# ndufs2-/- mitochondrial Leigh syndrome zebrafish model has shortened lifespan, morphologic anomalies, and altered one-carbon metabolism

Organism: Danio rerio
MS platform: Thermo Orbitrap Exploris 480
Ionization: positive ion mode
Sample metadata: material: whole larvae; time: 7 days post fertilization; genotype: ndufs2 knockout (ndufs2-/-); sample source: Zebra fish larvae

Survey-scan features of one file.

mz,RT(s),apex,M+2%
1052.947,580,6.2e5,-
115.220,580,5.8e5,-
649.973,580,5.3e5,-
1117.977,580,5.1e5,-
652.006,580,5.0e5,24
652.990,580,4.9e5,31
604.988,580,4.4e5,-
1047.955,580,3.6e5,-
547.984,580,3.3e5,-
112.779,580,3.1e5,-
589.995,580,2.7e5,-
176.023,580,2.1e5,-
137.065,580,2.1e5,-
654.970,580,2.0e5,-
1118.961,580,1.6e5,-
649.023,580,1.5e5,-
560.926,580,1.5e5,-
226.776,580,1.5e5,-
117.661,580,1.4e5,-
132.494,580,1.3e5,-
834.602,580,1.1e5,-
142.035,582,9.0e5,17
588.015,582,6.2e5,-
124.025,582,4.6e5,-
232.083,582,2.9e5,-
1032.353,582,2.1e5,-
629.974,582,1.9e5,-
82.537,582,1.8e5,-
629.078,582,1.7e5,-
588.995,582,1.7e5,-
375.225,582,1.5e5,-
164.092,582,1.2e5,-
348.071,583,4.1e5,-
375.115,583,3.9e5,-
651.047,583,2.0e5,-
569.927,583,2.0e5,-
206.078,583,1.8e5,-
508.027,583,1.8e5,-
1080.922,583,1.7e5,-
1060.441,583,1.6e5,-
